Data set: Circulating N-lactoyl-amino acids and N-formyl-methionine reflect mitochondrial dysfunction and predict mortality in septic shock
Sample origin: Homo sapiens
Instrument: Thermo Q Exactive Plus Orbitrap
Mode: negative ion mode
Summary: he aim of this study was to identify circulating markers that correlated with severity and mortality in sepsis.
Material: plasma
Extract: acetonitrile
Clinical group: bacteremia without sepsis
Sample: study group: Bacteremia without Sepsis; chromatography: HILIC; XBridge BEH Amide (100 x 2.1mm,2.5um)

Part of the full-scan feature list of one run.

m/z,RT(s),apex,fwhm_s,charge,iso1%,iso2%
125.044,134,6.1e4,17,-,-,-
392.995,134,6.0e4,10,-,-,-
285.708,134,5.8e4,13,-,-,-
367.140,134,5.0e4,26,-,-,-
132.067,134,4.6e4,11,-,-,-
510.253,136,3.2e5,16,-,-,-
113.036,136,1.4e5,13,-,-,-
556.352,136,1.1e5,25,-,-,-
390.997,136,6.0e4,10,-,-,-
449.255,137,1.8e5,27,1,33,-
316.019,137,6.0e4,6,-,-,-
318.017,137,6.0e4,6,-,-,-
159.012,137,4.5e4,11,-,-,-
191.083,137,4.4e4,8,-,-,-
124.040,138,7.5e5,17,-,-,-
537.331,138,3.6e5,24,1,29,-
319.005,138,3.0e5,8,1,13,86
111.020,138,2.6e5,13,-,-,-
171.139,138,2.2e5,33,-,-,-
561.331,138,8.3e4,16,1,32,-
279.035,138,6.6e4,7,-,-,-
140.986,138,6.1e4,16,-,-,-
281.033,138,6.1e4,8,-,-,-
140.072,138,6.0e4,19,-,-,-
288.611,138,4.9e4,16,-,-,-
173.036,138,4.8e4,21,-,-,-
555.350,139,5.4e5,25,-,-,-
167.083,139,5.0e5,17,1,9,-
134.895,139,4.0e5,15,-,-,-
143.046,139,3.8e5,10,-,-,-
195.066,139,3.1e5,19,1,12,-
135.045,139,3.0e5,18,-,-,-
556.326,139,1.6e5,25,1,32,-
106.044,139,1.1e5,14,-,-,-
136.892,139,1.1e5,15,-,-,-
511.257,139,1.0e5,17,-,-,-
198.114,139,9.7e4,27,-,-,-
152.072,139,9.6e4,29,-,-,-
105.038,139,8.2e4,17,-,-,-
139.051,139,8.1e4,11,-,-,-
530.302,139,5.5e4,18,-,-,-
540.331,139,5.4e4,24,-,-,-
135.895,139,5.0e4,15,-,-,-
183.028,139,4.9e4,24,-,-,-
175.051,139,4.5e4,19,-,-,-
357.207,141,2.3e5,23,1,24,-
524.279,141,1.7e5,20,1,26,-
259.130,141,1.6e5,11,-,-,-
114.936,141,8.3e4,57,-,-,-
289.106,141,5.9e4,16,-,-,-
580.326,141,4.1e4,13,-,-,-
199.109,142,5.1e5,11,1,10,-
480.310,142,1.4e5,23,1,28,-
223.134,142,1.2e5,19,-,-,-
552.331,142,5.8e4,22,-,-,-
275.056,143,3.4e5,10,1,9,35
239.079,143,2.9e5,11,-,-,-
235.086,143,1.2e5,10,-,-,-
194.046,143,9.9e4,17,-,-,-
302.074,143,7.3e4,9,-,-,-
183.139,143,4.9e4,26,-,-,-
237.083,143,3.9e4,11,-,-,-
139.022,143,3.9e4,13,-,-,-
160.040,144,7.3e4,15,-,-,-
181.054,144,6.5e4,9,-,-,-
125.047,144,5.3e4,11,-,-,-
309.055,145,2.7e5,18,1,14,-
241.076,145,5.3e4,9,-,-,-
146.966,145,4.2e4,10,-,-,-
180.013,147,3.1e5,15,-,-,-
110.036,147,1.6e5,14,-,-,-
478.295,147,1.3e5,23,1,25,-
127.001,147,9.1e4,21,-,-,-
265.065,147,5.5e4,13,-,-,-
226.049,147,4.0e4,13,-,-,-
493.224,148,8.3e4,22,-,-,-
168.041,148,5.4e4,9,-,-,-
534.251,149,4.4e5,15,1,27,-
263.044,149,1.2e5,6,-,-,-
98.967,149,8.2e4,5,-,-,-
132.868,149,6.3e4,32,-,-,-
550.225,149,5.9e4,12,-,-,-
194.906,149,5.6e4,12,-,-,-
196.038,149,5.3e4,14,-,-,-
182.989,149,4.2e4,5,-,-,-
312.218,149,3.8e4,11,-,-,-
187.024,150,1.5e5,7,-,-,-
683.347,150,8.9e4,5,-,-,-
699.342,150,8.6e4,18,-,-,-
256.059,150,5.7e4,16,-,-,-
145.051,152,8.3e5,10,-,-,-
476.278,152,4.5e5,23,1,30,-
169.123,152,3.8e5,24,-,-,-
657.332,152,2.0e5,11,1,39,-
412.198,152,2.0e5,23,-,-,-
157.051,152,1.4e5,16,-,-,-
224.056,152,1.2e5,7,-,-,-
204.971,152,1.2e5,15,-,-,-
427.180,152,1.1e5,7,-,-,-
341.170,153,8.8e5,7,2,38,-
256.629,153,8.4e5,7,2,41,-
469.227,153,6.9e5,10,1,30,-
92.035,153,3.8e5,98,-,-,-
192.067,153,3.6e5,15,-,-,-
452.279,153,2.3e5,18,1,22,-
303.171,153,2.3e5,11,-,-,-
145.087,153,2.1e5,10,-,-,-
97.030,153,1.8e5,15,-,-,-
143.071,153,1.6e5,15,-,-,-
166.039,153,1.4e5,10,-,-,-
195.114,153,1.3e5,11,-,-,-
270.618,153,1.3e5,7,-,-,-
175.098,153,1.3e5,10,-,-,-
143.083,153,1.3e5,7,-,-,-
106.059,153,1.2e5,12,-,-,-
203.129,153,1.1e5,13,-,-,-
311.071,153,1.0e5,24,-,-,-
208.062,153,9.9e4,20,-,-,-
286.604,153,9.9e4,11,-,-,-
134.973,153,9.9e4,13,-,-,-
79.957,153,8.3e4,10,-,-,-
275.104,153,8.0e4,11,-,-,-
283.119,153,7.2e4,11,-,-,-
185.013,153,6.9e4,11,-,-,-
147.066,153,6.9e4,6,-,-,-
179.035,153,6.6e4,17,-,-,-
167.071,153,6.5e4,16,-,-,-
173.045,153,6.4e4,20,-,-,-
136.991,153,5.2e4,26,-,-,-
125.072,153,5.2e4,6,-,-,-
161.082,153,5.0e4,17,-,-,-
181.087,154,8.9e5,10,1,11,-
235.118,154,8.7e5,6,2,31,-
295.112,154,8.5e5,10,2,38,-
183.030,154,7.8e5,9,-,-,-
213.086,154,7.7e5,7,2,23,-
76.970,154,6.0e5,10,-,-,-
103.015,154,5.9e5,9,-,-,-
296.617,154,4.2e5,10,2,32,-
265.108,154,3.9e5,10,1,13,-
228.092,154,3.4e5,10,2,25,-
293.176,154,2.7e5,16,1,18,-
229.081,154,2.7e5,9,-,-,-
183.103,154,2.6e5,10,-,-,-
99.007,154,2.4e5,16,-,-,-
173.957,154,2.3e5,10,-,-,-
232.925,154,2.0e5,6,-,-,-
88.004,154,2.0e5,11,-,-,-
261.612,154,1.9e5,10,-,-,-
179.038,154,1.8e5,29,-,-,-
232.979,154,1.8e5,9,-,-,-
71.050,154,1.7e5,29,-,-,-
351.165,154,1.7e5,7,-,-,-
96.978,154,1.7e5,11,-,-,-
174.955,154,1.7e5,11,-,-,-
291.172,154,1.6e5,11,-,-,-
199.098,154,1.6e5,12,-,-,-
357.184,154,1.5e5,12,2,39,-
234.110,154,1.5e5,6,-,-,-
326.146,154,1.5e5,11,-,-,-
227.067,154,1.4e5,7,-,-,-
144.996,154,1.3e5,13,-,-,-
497.276,154,1.3e5,12,-,-,-
159.066,154,1.1e5,15,-,-,-
184.000,154,1.1e5,10,-,-,-
565.248,154,1.1e5,15,2,78,-
221.039,154,1.0e5,9,-,-,-
325.050,154,9.4e4,21,-,-,-
319.191,154,9.4e4,10,-,-,-
166.984,154,9.3e4,16,-,-,-
182.032,154,8.9e4,20,-,-,-
227.129,154,8.3e4,11,-,-,-
247.045,154,8.2e4,9,-,-,-
116.035,154,7.9e4,13,-,-,-
239.129,154,7.6e4,9,-,-,-
199.007,154,7.5e4,15,-,-,-
156.012,154,7.2e4,121,-,-,-
311.223,154,7.1e4,11,-,-,-
118.927,154,6.9e4,13,-,-,-
264.138,154,6.9e4,10,-,-,-
112.999,154,6.8e4,11,-,-,-
195.139,154,6.7e4,26,-,-,-
123.045,154,6.6e4,21,-,-,-
128.010,154,6.2e4,11,-,-,-
122.036,154,5.7e4,9,-,-,-
297.171,154,4.5e4,31,-,-,-
157.087,155,9.8e5,10,1,11,-
389.091,155,9.2e5,10,1,17,-
170.082,155,8.7e5,12,1,11,-
567.264,155,8.4e5,12,1,33,-
75.009,155,8.1e5,13,-,-,-
209.046,155,7.9e5,12,1,9,-
283.264,155,5.1e5,11,1,19,-
268.029,155,5.1e5,10,-,-,-
196.994,155,4.8e5,10,-,-,-
263.078,155,4.7e5,7,2,23,-
214.094,155,4.4e5,10,2,22,-
265.144,155,4.3e5,10,1,18,-
232.029,155,4.3e5,11,-,-,-
336.160,155,4.1e5,9,2,47,-
252.607,155,3.8e5,9,-,-,-
575.230,155,3.7e5,15,1,30,-
154.947,155,3.7e5,10,-,-,-
315.136,155,3.5e5,11,2,38,-
521.276,155,3.3e5,12,1,39,-
287.087,155,3.3e5,7,2,30,-
281.249,155,2.9e5,11,1,19,-
285.207,155,2.7e5,13,-,-,-
327.154,155,2.6e5,9,2,36,-
95.980,155,2.4e5,11,-,-,-
176.984,155,2.3e5,12,-,-,-
229.099,155,2.0e5,11,2,31,-
191.075,155,1.9e5,10,-,-,-
343.149,155,1.8e5,10,2,32,-
158.950,155,1.7e5,10,-,-,-
182.028,155,1.7e5,13,-,-,-
358.173,155,1.6e5,7,-,-,-
172.098,155,1.6e5,11,-,-,-
185.118,155,1.6e5,11,-,-,-
335.152,155,1.5e5,7,-,-,-
467.211,155,1.5e5,11,1,35,-
138.986,155,1.5e5,11,-,-,-
122.976,155,1.4e5,34,-,-,-
254.961,155,1.4e5,11,-,-,-
503.323,155,1.4e5,16,1,35,-
181.010,155,1.3e5,12,-,-,-
221.083,155,1.2e5,6,-,-,-
263.130,155,1.2e5,10,-,-,-
187.098,155,1.1e5,13,-,-,-
201.113,155,1.1e5,12,-,-,-
317.114,155,1.1e5,13,-,-,-
116.063,155,1.1e5,15,-,-,-
169.087,155,1.1e5,12,-,-,-
175.025,155,1.0e5,12,-,-,-
421.206,155,9.8e4,10,-,-,-
167.108,155,9.3e4,20,-,-,-
200.986,155,9.0e4,15,-,-,-
227.093,155,9.0e4,13,-,-,-
625.360,155,8.8e4,13,-,-,-
470.289,155,8.8e4,22,-,-,-
185.082,155,8.5e4,15,-,-,-
197.093,155,8.3e4,15,-,-,-
180.067,155,8.3e4,12,-,-,-
296.109,155,8.2e4,7,-,-,-
185.046,155,8.1e4,15,-,-,-
260.605,155,8.0e4,9,-,-,-
139.040,155,8.0e4,12,-,-,-
269.628,155,7.8e4,10,-,-,-
241.615,155,7.8e4,9,-,-,-
493.281,155,7.7e4,16,-,-,-
313.120,155,7.7e4,15,-,-,-
162.056,155,7.5e4,21,-,-,-
405.265,155,7.0e4,20,-,-,-
100.986,155,7.0e4,24,-,-,-
139.007,155,6.9e4,12,-,-,-
191.002,155,6.8e4,15,-,-,-
144.067,155,6.5e4,15,-,-,-
153.056,155,6.4e4,7,-,-,-
236.971,155,6.3e4,17,-,-,-
190.051,155,6.2e4,12,-,-,-
198.966,155,6.1e4,13,-,-,-
141.056,155,5.6e4,17,-,-,-
96.960,155,5.6e4,10,-,-,-
289.156,155,5.5e4,13,-,-,-
259.181,155,5.5e4,7,-,-,-
164.035,155,5.2e4,18,-,-,-
163.043,155,5.2e4,9,-,-,-
203.093,155,5.1e4,18,-,-,-
591.319,155,4.7e4,13,-,-,-
211.098,155,4.5e4,32,-,-,-
261.044,155,4.1e4,10,-,-,-
446.291,156,7.5e5,11,1,28,-
113.024,156,7.4e5,26,-,-,-
514.285,156,6.7e5,9,1,33,-
262.620,156,6.0e5,10,2,26,-
189.113,156,6.0e5,11,1,11,-
103.004,156,5.7e5,42,-,-,-
230.013,156,4.8e5,6,-,-,-
499.292,156,3.9e5,12,1,31,-
202.109,156,3.6e5,13,-,-,-
344.157,156,3.5e5,11,2,29,-
166.051,156,3.3e5,12,-,-,-
600.229,156,2.8e5,15,1,25,-
253.109,156,2.3e5,9,-,-,-
218.031,156,2.1e5,15,-,-,-
315.042,156,2.1e5,24,-,-,-
283.191,156,1.9e5,13,-,-,-
165.019,156,1.8e5,46,-,-,-
301.156,156,1.7e5,12,-,-,-
301.102,156,1.7e5,10,-,-,-
309.207,156,1.6e5,16,-,-,-
511.218,156,1.5e5,11,-,-,-
283.109,156,1.5e5,15,-,-,-
530.310,156,1.5e5,12,-,-,-
556.246,156,1.4e5,11,-,-,-
508.238,156,1.3e5,12,-,-,-
171.066,156,1.3e5,15,-,-,-
115.944,156,1.3e5,10,-,-,-
323.019,156,1.3e5,16,-,-,-
187.061,156,1.2e5,20,-,-,-
387.657,156,1.1e5,6,-,-,-
187.007,156,1.0e5,15,-,-,-
342.141,156,1.0e5,10,-,-,-
507.224,156,1.0e5,15,-,-,-
407.280,156,1.0e5,11,-,-,-
162.023,156,1.0e5,12,-,-,-
272.136,156,8.8e4,11,-,-,-
87.003,156,8.6e4,9,-,-,-
156.001,156,8.6e4,13,-,-,-
269.140,156,8.1e4,11,-,-,-
669.318,156,7.8e4,7,-,-,-
429.195,156,7.6e4,10,-,-,-
356.175,156,7.3e4,7,-,-,-
168.067,156,7.0e4,12,-,-,-
193.071,156,6.9e4,16,-,-,-
246.981,156,6.9e4,15,-,-,-
214.072,156,6.9e4,15,-,-,-
242.104,156,6.7e4,13,-,-,-
120.017,156,6.7e4,13,-,-,-
297.207,156,6.4e4,17,-,-,-
229.145,156,6.3e4,17,-,-,-
242.985,156,6.2e4,52,-,-,-
323.223,156,5.7e4,5,-,-,-
213.150,156,5.6e4,13,-,-,-
307.191,156,5.4e4,11,-,-,-
196.007,156,5.4e4,17,-,-,-
126.020,156,5.1e4,45,-,-,-
164.002,156,4.5e4,21,-,-,-
179.071,156,4.4e4,9,-,-,-
169.051,156,4.4e4,16,-,-,-
99.926,156,4.2e4,25,-,-,-
263.628,158,3.9e5,10,2,29,-
143.035,158,2.3e5,13,-,-,-
117.929,158,2.1e5,16,-,-,-
127.999,158,1.9e5,17,-,-,-
180.034,158,1.5e5,11,-,-,-
133.051,158,1.4e5,34,-,-,-
566.250,158,1.1e5,10,-,-,-
167.035,158,1.1e5,22,-,-,-
280.079,158,1.1e5,7,-,-,-
245.093,158,1.0e5,11,-,-,-
317.124,158,9.7e4,11,-,-,-
201.040,158,9.5e4,17,-,-,-
102.020,158,8.6e4,15,-,-,-
158.046,158,8.0e4,12,-,-,-
213.077,158,7.4e4,18,-,-,-
219.050,158,7.1e4,10,-,-,-
439.161,158,7.0e4,15,-,-,-
154.062,158,7.0e4,13,-,-,-
119.046,158,6.6e4,10,-,-,-
208.007,158,5.6e4,13,-,-,-
225.077,158,4.8e4,17,-,-,-
335.162,158,4.8e4,15,-,-,-
89.025,159,5.3e5,88,-,-,-
131.035,159,3.2e5,18,-,-,-
118.041,159,3.1e5,16,-,-,-
92.023,159,2.8e5,10,-,-,-
99.045,159,1.6e5,32,-,-,-
198.065,159,1.5e5,11,-,-,-
138.020,159,1.2e5,12,-,-,-
170.997,159,1.2e5,12,-,-,-
194.068,159,6.2e4,9,-,-,-
120.020,159,5.7e4,7,-,-,-
161.056,160,1.6e5,15,-,-,-
136.052,160,1.4e5,17,-,-,-
112.004,160,9.3e4,11,-,-,-
89.043,160,7.9e4,9,-,-,-
183.061,160,7.6e4,16,-,-,-
114.056,160,7.5e4,12,-,-,-
237.061,160,4.9e4,9,-,-,-
281.176,160,4.9e4,11,-,-,-
377.197,160,4.7e4,11,-,-,-
318.102,161,3.1e5,12,-,-,-
210.044,161,3.0e5,12,-,-,-
137.036,161,2.6e5,11,-,-,-
197.032,161,2.5e5,15,-,-,-
190.994,161,1.5e5,13,-,-,-
165.078,161,1.4e5,13,-,-,-
441.195,161,1.4e5,20,-,-,-
87.000,161,1.1e5,10,-,-,-
201.077,161,8.3e4,17,-,-,-
197.078,161,7.3e4,9,-,-,-
87.015,161,6.3e4,6,-,-,-
194.004,161,5.8e4,15,-,-,-
250.109,161,5.6e4,10,-,-,-
185.068,161,5.0e4,10,-,-,-
264.197,161,4.3e4,16,-,-,-
443.211,161,4.2e4,11,-,-,-
213.017,163,5.0e5,11,-,-,-
96.970,163,2.7e5,10,-,-,-
219.037,163,2.7e5,9,-,-,-
119.060,163,1.9e5,23,-,-,-
215.014,163,1.7e5,13,-,-,-
166.095,163,9.4e4,21,-,-,-
221.034,163,9.1e4,7,-,-,-
105.019,163,6.7e4,11,-,-,-
199.072,163,6.7e4,10,-,-,-
265.057,163,6.7e4,7,-,-,-
233.045,163,6.2e4,6,-,-,-
208.935,163,4.6e4,10,-,-,-
